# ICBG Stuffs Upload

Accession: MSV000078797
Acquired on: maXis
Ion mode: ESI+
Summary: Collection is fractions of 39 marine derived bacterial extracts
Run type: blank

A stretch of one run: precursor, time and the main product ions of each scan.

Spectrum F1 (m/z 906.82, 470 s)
strong (>30%): 58.46 109.99 158.97 226.95 251.15 280.89 343.14 362.92 395.33 430.91 431.91 439.36 508.81 519.84 554.80 685.56 731.05 735.40

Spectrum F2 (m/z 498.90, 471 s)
strong (>30%): 90.97 158.96 159.00 176.49 226.95 261.03 273.11 322.86 344.22 344.86 368.00 369.22 496.85 497.35 498.50
medium (5-30%): 273.21 323.88 441.33

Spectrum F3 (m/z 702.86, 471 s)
strong (>30%): 226.95
medium (5-30%): 115.08 129.83 158.96 180.11 411.82 448.60 491.32 506.89 630.78 635.43 659.15 684.42 699.00 700.04 700.44 700.92 702.78

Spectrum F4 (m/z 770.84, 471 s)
strong (>30%): 226.95 362.94
medium (5-30%): 50.72 106.98 108.01 110.02 133.09 134.61 158.97 356.15 362.89 362.92 385.07 424.83 431.22 443.37 544.78 699.43

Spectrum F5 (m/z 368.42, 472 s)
strong (>30%): 368.42
medium (5-30%): 48.81 117.06 120.48 137.05 156.15 189.46 222.84 243.00 366.32

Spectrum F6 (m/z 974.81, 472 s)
strong (>30%): 149.10 158.97 226.95 247.39 286.55 320.26 335.02 362.94 371.17 430.92 498.91 507.13 519.35 558.77 589.34 625.75 650.47 765.42

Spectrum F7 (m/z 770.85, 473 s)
strong (>30%): 158.97 226.95
medium (5-30%): 63.37 136.01 164.95 194.94 220.96 221.57 223.08 227.95 300.07 362.94 434.31 472.82 571.13 734.45 748.13 771.15

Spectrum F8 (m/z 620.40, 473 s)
strong (>30%): 69.00 234.92 294.17 361.28 407.35 409.88 411.27 414.42 445.79 555.51 620.41
medium (5-30%): 158.97 241.07 246.89 263.12 487.29 488.30 521.42

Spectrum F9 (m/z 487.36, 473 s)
strong (>30%): 431.34 487.36
medium (5-30%): 180.00 227.26 240.92 276.18 279.23 290.31 328.40 372.61 401.29 403.28 454.29 468.68 485.10 485.22 485.40 487.23

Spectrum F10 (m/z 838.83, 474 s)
strong (>30%): 158.97 226.95
medium (5-30%): 62.83 135.12 186.14 294.94 362.92 371.16 415.30 430.34 430.91 481.00 503.14 598.77 611.87 625.34 751.78 772.47

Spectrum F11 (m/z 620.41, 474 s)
strong (>30%): 71.18 121.10 137.14 184.07 263.13 277.20 278.12 321.20 323.15 338.28 375.31 444.78 490.33 601.48 618.36 618.50 620.07 620.41

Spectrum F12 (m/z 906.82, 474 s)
strong (>30%): 226.95
medium (5-30%): 95.93 104.27 129.40 158.96 246.39 251.17 279.23 298.91 308.60 353.16 400.89 431.01 465.20 567.89 610.76 634.87 702.94

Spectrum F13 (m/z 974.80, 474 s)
strong (>30%): 158.96 160.49 226.95 226.99
medium (5-30%): 108.90 167.47 256.91 266.07 363.04 364.95 434.34 441.19 457.48 620.75 724.45 730.89 854.77 893.76

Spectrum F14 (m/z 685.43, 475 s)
strong (>30%): 266.17 682.46 685.43 685.47 685.52 685.54
medium (5-30%): 128.95 308.86 325.00 360.05 423.24 442.81 572.78 628.60 640.94 670.54 683.46 683.93

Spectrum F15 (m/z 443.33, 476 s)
strong (>30%): 138.06 155.46 201.88 222.90 300.88 343.11 346.20 349.25 368.23 373.17 374.16 443.29 443.33 443.40
medium (5-30%): 262.86 263.13 372.16 375.24

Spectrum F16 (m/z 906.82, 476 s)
strong (>30%): 182.45 226.95 362.92
medium (5-30%): 105.04 158.97 199.11 213.11 223.64 430.91 452.79 480.80 482.29 498.90 516.70 730.48 739.71 746.70 747.72

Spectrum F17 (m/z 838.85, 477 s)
strong (>30%): 158.97 226.95
medium (5-30%): 90.98 227.96 317.20 357.15 362.92 407.29 430.92 449.80 471.27 616.44 642.95 644.90 713.54 745.80 771.46 804.66

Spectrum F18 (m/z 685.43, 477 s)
strong (>30%): 95.08 123.04 480.86 627.49 632.94 685.43 685.50
medium (5-30%): 65.75 249.16 265.10 325.17 334.86 337.12 374.92 387.23 434.83 545.48 661.34

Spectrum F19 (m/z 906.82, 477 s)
strong (>30%): 64.67 184.08 219.24 225.09 226.95 267.11 294.93 362.93 430.91 498.89 567.26
medium (5-30%): 294.73 335.17 434.90 659.29 723.72 785.03 904.13

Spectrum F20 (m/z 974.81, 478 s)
strong (>30%): 226.95 362.92 430.91 531.30 585.80
medium (5-30%): 49.34 137.07 201.96 222.59 267.12 294.80 295.08 373.17 430.94 603.82 661.29 760.37 773.10

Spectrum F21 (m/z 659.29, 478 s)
strong (>30%): 659.29
medium (5-30%): 107.76 116.06 185.89 223.09 224.49 230.92 269.94 307.15 333.19 391.16 422.77 499.45 531.46 576.71 586.27 621.91 659.44

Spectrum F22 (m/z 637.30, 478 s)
strong (>30%): 147.12 226.95 337.02 393.09 394.09 525.17 581.25
medium (5-30%): 163.02 175.02 239.05 295.10 307.02 338.03 469.11 526.18 582.25 635.39 637.29

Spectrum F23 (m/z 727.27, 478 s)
strong (>30%): 659.29 660.30
medium (5-30%): 157.10 158.96 196.00 237.08 293.05 320.86 330.88 369.22 467.12 585.45 659.35 661.29 685.43 686.44 687.42 707.80

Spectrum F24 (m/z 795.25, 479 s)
strong (>30%): 84.88 175.47 659.28 660.29 764.69
medium (5-30%): 66.13 132.99 200.95 361.27 460.91 516.00 522.79 602.12 659.41 660.38 678.04 680.77 795.55

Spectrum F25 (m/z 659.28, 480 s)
strong (>30%): 659.28
medium (5-30%): 60.91 162.94 184.89 230.93 243.72 252.87 357.88 391.16 405.34 428.95 430.77 551.33 558.47 566.33 657.39 657.69 659.39

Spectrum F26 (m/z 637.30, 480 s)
strong (>30%): 68.38 90.98 147.12 151.01 158.96 176.99 226.95 239.15 275.11 337.02 339.04 380.76 393.09 400.77 525.19 581.24 635.41 637.62

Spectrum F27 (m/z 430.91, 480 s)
strong (>30%): 123.08 129.06 137.10 158.97 171.00 309.44 311.28 321.58 328.56 328.58 340.62 431.31
medium (5-30%): 226.95 227.04 240.82 302.89 349.61 374.19

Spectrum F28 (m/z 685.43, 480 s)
strong (>30%): 158.97 261.15 357.20 543.87 685.44
medium (5-30%): 136.01 162.94 230.93 250.35 252.50 277.16 301.20 307.15 321.87 503.30 521.82 636.08 682.44

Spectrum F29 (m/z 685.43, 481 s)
strong (>30%): 685.43 685.56
medium (5-30%): 117.76 135.01 158.97 283.26 392.23 425.29 475.26 537.29 578.92 587.94 618.38 620.38 650.45 662.44 682.78 683.14

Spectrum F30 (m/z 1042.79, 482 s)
strong (>30%): 64.79 104.38 158.96 362.93 380.32 430.91 469.93 493.11 498.90 516.07 569.27 667.93 686.42 819.39 854.38 854.91 918.14 1040.87

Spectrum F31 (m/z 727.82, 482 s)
strong (>30%): 371.17 685.44 686.44
medium (5-30%): 158.96 312.30 343.28 393.30 417.11 442.84 471.62 480.80 521.81 577.28 643.59 692.49 693.45 727.74 728.15

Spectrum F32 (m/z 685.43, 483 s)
strong (>30%): 685.44
medium (5-30%): 132.91 226.96 258.50 327.23 352.85 353.27 358.19 361.90 363.17 367.23 379.29 403.35 517.47 615.51 621.16 649.41 683.65

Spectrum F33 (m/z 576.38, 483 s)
strong (>30%): 90.98 162.94 191.11 277.11 314.17 326.58 350.19 371.17 372.18 380.24 428.37 472.96 506.23 536.62 573.44 574.49 574.53 576.39

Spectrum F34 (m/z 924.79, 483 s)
strong (>30%): 922.02
medium (5-30%): 226.95 238.96 247.93 248.93 319.93 321.93 371.16 431.95 565.96 657.97 675.97 677.97 678.99 790.00 791.01 922.23 923.02

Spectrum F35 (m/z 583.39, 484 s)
strong (>30%): 583.40
medium (5-30%): 106.95 158.97 175.96 226.95 227.95 240.94 241.92 280.92 301.20 313.89 315.20 321.86 321.89 376.23 517.45 562.71 583.47

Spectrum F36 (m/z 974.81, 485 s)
strong (>30%): 77.43 158.96 226.95 269.14 283.26 315.18 360.90 362.93 388.42 430.92 490.85 504.52 622.76 643.60 705.79 727.76
medium (5-30%): 778.75 861.23

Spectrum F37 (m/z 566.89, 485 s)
strong (>30%): 158.96 226.95
medium (5-30%): 64.23 72.67 154.02 156.98 175.06 221.17 227.30 227.95 242.17 256.94 262.92 272.39 305.17 335.21 347.25 406.87

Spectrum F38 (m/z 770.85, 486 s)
strong (>30%): 158.96 226.95
medium (5-30%): 76.37 112.23 135.12 147.46 205.07 228.97 278.59 279.69 293.57 294.94 359.18 362.93 651.08 686.19 747.16 770.52

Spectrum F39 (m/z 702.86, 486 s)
strong (>30%): 158.96 226.95 294.93
medium (5-30%): 72.67 80.26 106.05 160.97 294.88 329.23 362.95 451.02 531.46 620.93 643.56 698.54 700.47 700.95 700.99

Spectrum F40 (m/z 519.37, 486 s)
strong (>30%): 210.05 237.12 387.28 403.30 407.23 419.29 429.29 459.44 517.38 519.36 519.37
medium (5-30%): 248.14 469.31 472.38 495.53 517.34 519.32 519.38

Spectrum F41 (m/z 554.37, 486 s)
strong (>30%): 280.92 341.22 369.12 419.26 493.12 551.37 552.35 554.38
medium (5-30%): 158.96 158.99 180.56 184.07 244.91 297.35 321.92 395.25 471.30 551.45

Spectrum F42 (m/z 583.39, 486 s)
strong (>30%): 156.06 158.97 174.94 217.40 222.92 226.96 308.90 314.17 323.19 331.88 344.85 402.83 431.35 466.87 478.28 581.03 581.37 583.40

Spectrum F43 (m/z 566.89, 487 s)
strong (>30%): 99.99 135.00 158.96 226.95 230.94 263.13 270.97 282.29
medium (5-30%): 55.11 94.74 171.04 227.96 235.13 285.12 323.86 324.88 415.17 478.23

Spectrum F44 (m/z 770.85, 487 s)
strong (>30%): 226.95
medium (5-30%): 78.62 149.03 158.96 165.41 165.94 206.85 207.09 236.08 275.11 288.92 362.92 366.91 394.84 409.19 466.24 728.79 739.55

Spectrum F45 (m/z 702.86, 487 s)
strong (>30%): 158.96 226.95
medium (5-30%): 90.98 142.92 160.66 175.79 184.09 256.13 294.94 320.16 362.92 470.28 592.62 619.79 634.52 680.77 699.97 700.43

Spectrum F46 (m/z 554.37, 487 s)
strong (>30%): 191.02 520.32 554.37
medium (5-30%): 115.97 148.00 158.96 161.13 264.90 319.94 324.85 330.90 362.87 440.27 458.41 502.79 511.44 551.37 551.64

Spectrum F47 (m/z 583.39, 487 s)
strong (>30%): 583.39
medium (5-30%): 90.98 158.97 184.07 184.98 222.90 242.93 243.95 303.19 309.91 313.20 319.18 362.87 364.11 524.83 547.34 581.40 583.21

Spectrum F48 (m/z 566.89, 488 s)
strong (>30%): 158.97 226.95
medium (5-30%): 90.99 103.75 137.11 152.77 159.97 184.92 188.06 191.07 205.08 218.01 249.18 322.86 455.30 524.78 564.38 567.12

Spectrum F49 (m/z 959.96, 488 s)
strong (>30%): 55.64 139.02 226.95 230.94 298.92 371.14 460.84 555.81 677.73 686.32 723.74 779.72 946.28
medium (5-30%): 107.96 158.97 284.91 667.27 688.43

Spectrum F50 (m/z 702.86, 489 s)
strong (>30%): 158.96 226.95 700.46
medium (5-30%): 69.51 121.10 189.02 227.95 231.93 285.17 362.92 422.15 452.84 473.99 557.43 653.54 684.45 699.46 700.97

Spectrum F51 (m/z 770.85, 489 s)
strong (>30%): 158.96 226.95
medium (5-30%): 63.73 133.00 147.04 151.57 207.60 240.92 262.17 294.96 296.91 312.87 345.24 421.25 700.98 701.48 767.52 769.00

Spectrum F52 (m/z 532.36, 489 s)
strong (>30%): 99.05 111.00 158.97 186.46 226.95 242.93 319.23 333.30 364.88 403.27 462.37 472.42 485.32 512.41 517.36 529.41 532.31 532.36

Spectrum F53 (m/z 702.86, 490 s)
strong (>30%): 158.96 226.95
medium (5-30%): 113.30 159.00 199.09 210.77 226.09 238.91 274.15 299.20 362.93 383.25 501.46 519.32 611.34 671.42 691.43 702.47

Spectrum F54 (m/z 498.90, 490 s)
strong (>30%): 88.60 89.49 90.98 109.06 126.68 131.79 156.95 158.97 162.93 226.95 252.04 252.88 277.14 298.91 320.86 322.87 457.43 496.34

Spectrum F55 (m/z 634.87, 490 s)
strong (>30%): 158.96 226.95 634.48
medium (5-30%): 60.40 84.87 97.90 158.76 167.06 190.93 227.97 233.11 458.44 501.32 522.29 575.24 582.24 591.30 615.40

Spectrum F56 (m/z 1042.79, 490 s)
strong (>30%): 226.95 430.91
medium (5-30%): 51.58 74.87 113.75 119.89 158.96 287.20 320.56 322.92 362.92 362.95 378.89 379.23 463.29 477.33 585.48 694.23

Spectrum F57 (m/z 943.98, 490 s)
strong (>30%): 158.96 165.09 226.95 298.92 321.08 328.84 329.94 362.92 468.90 535.82 636.80 670.76 695.79 696.72 726.75 808.70 943.99 944.05

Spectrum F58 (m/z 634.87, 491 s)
strong (>30%): 158.96 226.95 634.48
medium (5-30%): 104.17 129.47 140.15 162.94 195.66 212.53 226.32 226.43 228.95 333.20 604.39 609.82 631.53 634.68 634.73

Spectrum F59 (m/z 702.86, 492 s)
strong (>30%): 133.53 158.97 226.95 640.44 700.43
medium (5-30%): 94.04 140.72 184.07 184.90 204.13 227.00 319.94 430.93 513.41 587.12 601.50 671.46 680.44

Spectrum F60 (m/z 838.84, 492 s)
strong (>30%): 158.96 226.95 362.93
medium (5-30%): 53.99 110.00 195.80 227.95 365.05 386.68 430.92 460.38 487.27 511.35 568.30 593.79 781.65 836.60 838.60

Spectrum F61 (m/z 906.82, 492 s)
strong (>30%): 158.96 168.97 185.26 221.16 226.95 362.93 430.92 903.50
medium (5-30%): 184.89 275.12 370.22 541.34 610.93 618.77 618.85 675.44 877.64 904.79

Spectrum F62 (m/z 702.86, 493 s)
strong (>30%): 158.96 226.95
medium (5-30%): 90.98 125.08 130.21 142.61 244.89 302.12 312.88 371.16 482.26 487.30 521.30 529.32 626.49 641.46 699.48 702.48

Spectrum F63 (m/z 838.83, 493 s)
strong (>30%): 226.95
medium (5-30%): 72.00 158.96 164.76 228.97 294.94 330.18 342.11 362.86 362.92 407.17 424.81 430.87 430.92 487.46 637.56 661.24 826.78

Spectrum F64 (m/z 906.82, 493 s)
strong (>30%): 83.37 158.96 226.96 227.95 362.92 363.93 430.91
medium (5-30%): 61.72 180.70 238.90 270.92 365.95 413.93 542.81 886.63 891.72 903.61 904.16

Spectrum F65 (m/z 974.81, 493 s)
strong (>30%): 226.95 430.92
medium (5-30%): 76.22 85.23 164.08 166.14 169.16 207.23 253.08 362.93 399.23 430.34 535.77 659.46 685.47 702.87 780.11 795.88

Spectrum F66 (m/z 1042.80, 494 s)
strong (>30%): 120.25 226.95 430.91 498.92
medium (5-30%): 121.22 159.96 198.84 228.96 359.21 362.92 428.81 443.18 453.85 486.37 498.89 504.87 566.87 1042.74

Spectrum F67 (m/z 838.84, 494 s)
strong (>30%): 158.96 226.95
medium (5-30%): 77.42 108.08 108.84 208.79 223.60 259.10 298.92 362.93 364.95 430.92 461.95 467.78 502.88 520.82 773.04 837.23

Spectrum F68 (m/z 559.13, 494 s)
strong (>30%): 222.91 261.92 277.18 302.14 308.09 332.89 355.07 381.89 429.28 444.33 444.82 491.39 525.83 557.31 557.46 559.13 559.41 559.49

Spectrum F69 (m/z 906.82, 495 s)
strong (>30%): 158.97 226.95 362.93 430.91
medium (5-30%): 128.49 180.12 189.05 227.95 243.13 294.94 333.15 362.96 364.93 431.91 615.78 711.82 740.70 874.10

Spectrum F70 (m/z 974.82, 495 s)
strong (>30%): 158.97 226.95 294.94 362.93 430.91 974.94
medium (5-30%): 106.95 195.06 226.98 227.97 232.58 237.11 427.32 539.26 633.29 712.56 796.86 898.87

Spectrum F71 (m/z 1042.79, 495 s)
strong (>30%): 226.95 430.91 566.91
medium (5-30%): 227.95 235.14 262.85 263.12 270.17 312.97 355.24 498.90 600.39 665.53 676.09 728.82 796.73 874.21 1039.85

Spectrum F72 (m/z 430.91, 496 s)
strong (>30%): 66.47 86.80 126.89 154.47 158.96 184.89 187.02 221.11 226.97 251.56 311.30 312.34 313.33 403.34 405.60 428.33 429.32 431.26

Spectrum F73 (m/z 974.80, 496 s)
strong (>30%): 158.96 226.95 362.92 430.92 729.31
medium (5-30%): 56.15 148.03 240.91 294.94 297.00 334.85 477.28 563.42 566.13 568.75 604.42 635.49 931.85

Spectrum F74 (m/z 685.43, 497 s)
strong (>30%): 685.43
medium (5-30%): 158.96 208.01 213.11 226.96 297.30 439.27 445.28 490.16 533.32 554.78 591.54 599.82 603.40 650.44 662.78 683.44 683.56
